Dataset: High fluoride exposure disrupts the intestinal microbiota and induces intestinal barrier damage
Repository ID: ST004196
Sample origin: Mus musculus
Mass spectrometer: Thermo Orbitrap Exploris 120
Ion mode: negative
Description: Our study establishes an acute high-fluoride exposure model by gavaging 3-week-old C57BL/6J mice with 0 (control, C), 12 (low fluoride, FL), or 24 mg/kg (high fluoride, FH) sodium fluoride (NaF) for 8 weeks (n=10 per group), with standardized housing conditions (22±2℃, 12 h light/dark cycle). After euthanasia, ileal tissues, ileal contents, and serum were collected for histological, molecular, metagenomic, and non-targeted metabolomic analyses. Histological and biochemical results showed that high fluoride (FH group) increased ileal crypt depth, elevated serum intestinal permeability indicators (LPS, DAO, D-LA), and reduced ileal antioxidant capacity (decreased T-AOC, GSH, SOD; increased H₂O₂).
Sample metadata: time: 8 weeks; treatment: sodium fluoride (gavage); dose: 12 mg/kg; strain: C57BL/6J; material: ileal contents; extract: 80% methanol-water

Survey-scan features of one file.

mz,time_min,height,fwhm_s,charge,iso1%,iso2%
691.940,0.57,3.3e5,1,-,-,-
623.953,0.57,3.3e5,1,-,-,-
718.851,0.57,2.2e6,2,1,38,23
598.852,0.57,1.9e6,2,-,-,-
485.034,0.57,1.7e6,2,-,-,-
530.865,0.57,1.6e6,2,-,-,-
786.839,0.57,1.6e6,1,1,21,22
688.996,0.57,1.6e6,2,-,-,-
666.839,0.57,1.6e6,2,1,30,-
553.021,0.57,1.5e6,2,-,-,-
734.826,0.57,1.4e6,2,-,-,-
417.047,0.57,1.4e6,2,-,-,-
802.813,0.57,1.3e6,2,1,30,35
349.059,0.57,1.2e6,2,-,-,-
756.984,0.57,1.1e6,2,-,-,-
854.826,0.57,1.0e6,1,-,-,-
213.085,0.57,9.7e5,3,-,-,-
501.008,0.57,9.7e5,2,-,-,-
697.961,0.57,8.1e5,2,-,-,-
824.970,0.57,7.5e5,2,-,-,-
682.813,0.57,6.4e5,1,-,-,-
782.911,0.57,5.7e5,1,-,-,-
805.822,0.57,5.6e5,1,-,-,-
765.946,0.57,5.5e5,1,-,-,-
789.847,0.57,4.9e5,1,-,-,-
976.921,0.57,4.8e5,1,-,-,-
850.899,0.57,4.4e5,2,-,-,-
954.924,0.57,4.2e5,1,-,-,-
736.825,0.57,4.2e5,2,-,-,-
924.908,0.57,4.0e5,1,-,-,-
730.849,0.57,3.8e5,1,-,-,-
902.913,0.57,3.5e5,1,-,-,-
855.873,0.57,3.4e5,1,-,-,-
892.959,0.57,3.3e5,1,-,-,-
724.871,0.58,2.4e6,2,1,20,-
426.011,0.58,2.2e6,2,-,-,-
876.820,0.58,1.9e6,1,1,20,-
493.999,0.58,1.8e6,2,-,-,-
621.009,0.58,1.6e6,2,1,21,-
561.986,0.58,1.4e6,2,-,-,-
636.983,0.58,1.3e6,2,-,-,-
792.858,0.58,1.3e6,2,1,27,-
772.957,0.58,1.2e6,2,1,22,-
629.974,0.58,1.2e6,2,-,-,-
704.970,0.58,1.2e6,2,-,-,-
441.985,0.58,1.0e6,2,-,-,-
568.996,0.58,1.0e6,2,-,-,-
840.945,0.58,8.0e5,1,-,-,-
781.920,0.58,7.8e5,1,-,-,-
614.826,0.58,7.4e5,2,-,-,-
774.839,0.58,7.4e5,1,1,45,-
244.031,0.58,6.9e5,2,-,-,-
698.861,0.58,6.9e5,2,-,-,-
870.799,0.58,6.8e5,1,-,-,-
860.846,0.58,6.6e5,1,-,-,-
750.801,0.58,6.5e5,1,-,-,-
766.849,0.58,6.5e5,2,-,-,-
908.932,0.58,6.5e5,2,-,-,-
380.005,0.58,6.0e5,2,-,-,-
779.815,0.58,5.9e5,1,-,-,-
818.786,0.58,5.9e5,2,-,-,-
646.850,0.58,5.5e5,2,-,-,-
703.841,0.58,5.4e5,1,-,-,-
797.837,0.58,5.3e5,1,-,-,-
669.847,0.58,5.3e5,1,-,-,-
771.828,0.58,5.2e5,1,-,-,-
797.893,0.58,4.8e5,1,-,-,-
721.860,0.58,4.8e5,1,-,-,-
600.850,0.58,4.0e5,2,-,-,-
790.896,0.58,3.8e5,1,-,-,-
365.034,0.58,3.8e5,2,-,-,-
711.830,0.58,3.3e5,1,-,-,-
532.862,0.58,3.3e5,2,-,-,-
727.880,0.58,3.2e5,3,-,-,-
358.023,0.58,2.7e6,2,-,-,-
377.066,0.58,2.5e6,2,1,11,-
445.053,0.58,2.1e6,2,-,-,-
704.805,0.58,2.0e6,1,-,-,-
772.792,0.58,2.0e6,1,-,-,-
636.819,0.58,1.8e6,1,-,-,-
513.041,0.58,1.7e6,2,-,-,-
892.792,0.58,1.6e6,1,-,-,-
577.960,0.58,1.5e6,1,-,-,-
840.779,0.58,1.5e6,1,-,-,-
280.908,0.58,1.4e6,1,-,-,-
393.040,0.58,1.4e6,2,-,-,-
509.973,0.58,1.3e6,2,-,-,-
461.027,0.58,1.3e6,2,-,-,-
960.780,0.58,1.3e6,1,-,-,-
713.934,0.58,1.2e6,1,-,-,-
714.838,0.58,1.2e6,1,-,-,-
581.028,0.58,1.2e6,2,-,-,-
597.002,0.58,1.2e6,2,-,-,-
373.998,0.58,1.1e6,2,-,-,-
529.014,0.58,1.1e6,2,-,-,-
645.947,0.58,1.1e6,1,-,-,-
664.989,0.58,1.1e6,1,-,-,-
706.852,0.58,9.0e5,1,-,-,-
418.880,0.58,8.9e5,1,-,-,-
680.845,0.58,8.8e5,1,-,-,-
